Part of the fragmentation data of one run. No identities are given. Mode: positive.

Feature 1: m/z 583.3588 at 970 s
strong (>30%): 525.245 97.075
medium (5-30%): 473.140 543.243 319.087 531.246 321.241
weak (<5%): 377.005 128.069 454.220 175.134 260.293

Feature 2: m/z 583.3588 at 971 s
strong (>30%): 525.323 473.188 564.769 527.225
medium (5-30%): 565.372 523.219 566.389 528.114 541.290 509.164 497.387 535.772 524.416 466.947 334.201 409.169 448.219 441.373 269.082
weak (<5%): 542.938 493.161 423.426 507.429 247.108 432.787 325.236 193.152

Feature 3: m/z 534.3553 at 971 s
strong (>30%): 433.235 377.174 376.171 489.297 432.232
medium (5-30%): 375.167 534.353 488.295
weak (<5%): 431.224

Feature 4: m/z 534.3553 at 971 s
strong (>30%): 489.275
medium (5-30%): 433.277 488.326 432.249

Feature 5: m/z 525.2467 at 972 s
strong (>30%): 469.130 397.361
medium (5-30%): 337.064 111.921 351.280 425.271 482.349

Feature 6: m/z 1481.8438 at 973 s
strong (>30%): 996.641
medium (5-30%): 995.812 997.524 1427.189 1111.660 1454.129 1034.719 980.716 1057.605 1320.883 1466.224 940.513 1420.984 1357.372 1437.739 1238.073 977.381 1344.715 1396.782 1277.595 1435.379
weak (<5%): 1156.778 1334.012 1410.620

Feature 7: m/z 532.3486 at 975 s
strong (>30%): 376.171 432.232 375.167 488.294
medium (5-30%): 431.228 195.000
weak (<5%): 339.286

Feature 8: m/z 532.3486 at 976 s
strong (>30%): 488.317
medium (5-30%): 432.257 487.385 431.256

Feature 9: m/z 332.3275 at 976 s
strong (>30%): 332.327 119.084 212.235

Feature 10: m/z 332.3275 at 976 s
strong (>30%): 212.192 119.033
weak (<5%): 214.176

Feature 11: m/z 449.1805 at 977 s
strong (>30%): 117.009 147.019
medium (5-30%): 243.015 165.029 149.034 97.004 159.019 179.045 213.005
weak (<5%): 211.048 361.093

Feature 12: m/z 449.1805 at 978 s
strong (>30%): 242.995
medium (5-30%): 417.164 393.186 313.278 146.948

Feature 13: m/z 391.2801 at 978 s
strong (>30%): 313.191 334.976 279.142 373.226 195.130
medium (5-30%): 148.995 347.165 261.296 161.061 349.108 329.408 285.260 113.001 133.015 336.059 319.327 364.269 331.274 167.103 147.092
weak (<5%): 303.217

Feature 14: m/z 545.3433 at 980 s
strong (>30%): 527.344 184.094 485.210
medium (5-30%): 526.319 185.078 513.326 486.584 215.136 528.784 372.221 481.286 489.231 233.077
weak (<5%): 253.139 499.327 307.124

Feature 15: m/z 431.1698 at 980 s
strong (>30%): 375.154 335.166
medium (5-30%): 319.012 320.972 271.187 279.084 215.231
weak (<5%): 241.182

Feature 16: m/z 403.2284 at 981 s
strong (>30%): 329.256 385.276 209.023
medium (5-30%): 361.254 394.230 371.048 237.068 381.782 345.287 343.144 273.217 301.365 223.057 385.927 344.043 255.126 359.199
weak (<5%): 105.072 291.164 257.098 231.088

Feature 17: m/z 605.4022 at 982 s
strong (>30%): 547.427 605.401
medium (5-30%): 546.377 265.322 267.272 588.436 587.340 545.168 569.430 531.591
weak (<5%): 321.164 509.309

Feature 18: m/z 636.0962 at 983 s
strong (>30%): 133.084 291.228 292.232
medium (5-30%): 134.088 177.110 580.215 293.235 248.207 247.203 165.089 90.062 619.427 131.068 209.114 431.200 178.112 606.734 415.283 533.609 564.409 191.103 391.831 596.154 357.967 375.403 171.149 337.270 158.823

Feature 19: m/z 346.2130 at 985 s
strong (>30%): 207.099 311.195
medium (5-30%): 233.154
weak (<5%): 328.226

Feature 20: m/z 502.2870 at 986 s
strong (>30%): 361.284 485.390
medium (5-30%): 484.325

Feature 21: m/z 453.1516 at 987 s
strong (>30%): 435.443 104.098 181.057 240.114 436.426
medium (5-30%): 434.371 397.235 411.160 393.275 403.447 259.316 184.146 394.441 375.230 417.381 389.847 407.390 291.274 409.019 365.198 169.054 395.186 341.168 330.210 418.328 412.081 385.057 280.220

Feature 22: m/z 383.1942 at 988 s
strong (>30%): 351.140
medium (5-30%): 365.168 323.277 320.288 327.246

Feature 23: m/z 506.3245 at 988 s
strong (>30%): 377.174 376.170 433.235 155.008
medium (5-30%): 432.226 243.054 489.293 419.870 241.053 374.087 487.744 164.889 115.122 104.106

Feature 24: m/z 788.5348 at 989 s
strong (>30%): 184.071
medium (5-30%): 603.526

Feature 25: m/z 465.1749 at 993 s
strong (>30%): 433.183 387.201
medium (5-30%): 409.111
weak (<5%): 331.120

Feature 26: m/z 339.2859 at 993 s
strong (>30%): 339.285
medium (5-30%): 95.084 121.100 135.115 109.100 97.100 283.142 149.131 265.249 111.116
weak (<5%): 123.115 247.239 107.084 93.069 125.095 139.110 163.146 111.079 153.125 165.029 137.131 97.064 151.146 165.161 105.032 191.177 177.162 227.080

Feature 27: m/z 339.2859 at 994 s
strong (>30%): 265.216 283.105 247.189 321.218
medium (5-30%): 135.112 109.068 95.069 149.056 151.105 177.158 165.160 205.173 81.066 83.115 163.201 123.094 107.107 153.135
weak (<5%): 303.215 181.213 139.088

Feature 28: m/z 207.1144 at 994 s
strong (>30%): 91.053 207.114 129.068

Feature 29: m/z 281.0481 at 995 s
strong (>30%): 263.270
medium (5-30%): 245.141 235.210 239.040 169.156 199.109 264.244 253.310 124.979 111.075 109.118 157.095
weak (<5%): 252.202 264.868 176.105 238.273

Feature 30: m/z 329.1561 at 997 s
strong (>30%): 187.109
medium (5-30%): 269.186 98.983 268.260 209.093 227.140
weak (<5%): 133.063

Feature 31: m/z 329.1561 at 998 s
strong (>30%): 187.161 269.114 252.982
medium (5-30%): 311.209 268.314 209.093 251.027 273.122 207.070 197.116
weak (<5%): 174.978 255.195

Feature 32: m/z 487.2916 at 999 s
strong (>30%): 375.168
medium (5-30%): 319.105 431.229

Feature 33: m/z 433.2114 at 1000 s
strong (>30%): 98.983
medium (5-30%): 210.947 377.086 208.950 193.098 117.009 321.025
weak (<5%): 244.995 147.115

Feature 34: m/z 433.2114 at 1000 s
strong (>30%): 320.849 415.151 322.880 377.071
medium (5-30%): 309.106 104.985 337.144 318.859 210.844 313.223 208.888 193.067 273.209
weak (<5%): 320.089 376.307

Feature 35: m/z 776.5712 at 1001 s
strong (>30%): 133.084 184.071
medium (5-30%): 117.090 177.108 371.775 131.069
weak (<5%): 665.797 91.933 300.260 275.701 160.808 431.304 339.367 94.943

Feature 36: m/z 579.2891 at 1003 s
strong (>30%): 465.174 433.148 387.188 117.009 331.126
medium (5-30%): 377.087 409.113 359.077 523.151 369.177 393.085 515.332 122.070 415.138
weak (<5%): 337.020

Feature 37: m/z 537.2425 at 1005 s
strong (>30%): 300.059 281.048 282.048 149.043 416.032 299.058 419.847 478.860 322.910
medium (5-30%): 415.031 304.900 360.025 150.042 221.081 344.971 360.834 345.971 453.855 167.054 224.062 223.061 184.071 359.023 453.154 341.014 326.277 222.082 356.119

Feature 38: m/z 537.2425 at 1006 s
strong (>30%): 520.209 504.098
medium (5-30%): 519.463 282.088 281.101 528.488 479.209 453.336 503.402
weak (<5%): 452.731

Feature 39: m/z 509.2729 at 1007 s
strong (>30%): 509.277
medium (5-30%): 453.231 491.326
weak (<5%): 380.098 492.281 500.743 451.396 184.052 449.318 465.205 454.293 436.298 430.817 417.343 475.335 296.146 306.234 435.237 191.187 468.342 305.079 452.261 378.997 482.434 473.340 368.921 335.281

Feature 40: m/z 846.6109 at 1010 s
strong (>30%): 661.623
medium (5-30%): 828.662 564.155 759.493 829.466
weak (<5%): 660.678

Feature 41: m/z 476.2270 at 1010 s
strong (>30%): 431.169
medium (5-30%): 417.234 133.084 104.106 136.997 155.009 223.047 433.224 399.080 184.071 412.847 392.290 99.952 311.833 175.213
weak (<5%): 283.714 108.132 99.020

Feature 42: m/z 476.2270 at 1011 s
strong (>30%): 431.153 459.294
medium (5-30%): 458.275 420.266
weak (<5%): 340.392 417.299 391.018

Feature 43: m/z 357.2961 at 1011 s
strong (>30%): 115.038 316.854 329.132 267.965 287.004
medium (5-30%): 326.849 328.088 105.032 357.299 117.068 91.053 219.114 105.068 227.922 329.092 330.134 339.228 205.098 285.005 133.047 286.008 268.993 247.170 237.125
weak (<5%): 301.120

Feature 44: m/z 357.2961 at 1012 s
strong (>30%): 245.200 339.298 115.078
medium (5-30%): 133.052 227.254 340.137 237.089 283.302 213.179 301.338 269.090
weak (<5%): 209.092 321.257 247.255 297.064 261.780 295.249

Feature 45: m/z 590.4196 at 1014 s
strong (>30%): 133.084 291.228 247.202 165.089
medium (5-30%): 121.063 177.110 147.079 209.114 149.094 131.069
weak (<5%): 273.218 163.109 503.203 335.253 135.079 191.104

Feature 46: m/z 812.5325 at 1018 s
strong (>30%): 725.584 207.931 605.592 627.596 714.706
medium (5-30%): 795.683

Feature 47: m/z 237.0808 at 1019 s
strong (>30%): 116.967 195.034 237.077
medium (5-30%): 134.977 223.061

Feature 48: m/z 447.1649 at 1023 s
strong (>30%): 391.114 335.086
medium (5-30%): 279.132 258.922 271.247 223.088 429.255 215.108 241.184
weak (<5%): 177.005 307.098

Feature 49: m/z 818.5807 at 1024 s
strong (>30%): 633.722
medium (5-30%): 774.178 801.229 731.664 810.148 736.777 674.144 776.617 709.943 729.451
weak (<5%): 418.287 601.296 605.743 589.536 755.840

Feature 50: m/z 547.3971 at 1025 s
strong (>30%): 133.084 292.232 404.231 165.089
medium (5-30%): 291.229 177.110 530.369 134.088 121.063 248.206 166.092 209.114 207.995 247.203 460.246 403.226 210.118 336.258 178.114 90.062 147.078 340.288 547.394 122.067 335.254
weak (<5%): 131.069 221.135 360.206

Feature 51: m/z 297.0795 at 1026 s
strong (>30%): 91.053 205.098 193.099
medium (5-30%): 281.048 219.114 95.084 109.100 181.099 129.068 105.069 279.227 135.115 123.116 167.084 280.125 121.100 105.032 137.131 107.084 97.100 135.079 151.146 219.077 149.130
weak (<5%): 243.207 241.119

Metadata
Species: Homo sapiens
Mass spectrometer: LTQ Orbitrap Velos
Sample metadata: treatment: mock infection; method: lipidomics LC-MS/MS, positive mode, C18 column, LTQ Orbitrap Velos; extract: MPLEx chloroform/methanol, organic phase (lipids); time: 24 h; strain: Calu-3; material: cultured lung cells, lipid extract
Project: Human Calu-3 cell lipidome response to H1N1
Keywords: omics, lipidomics, H7N9
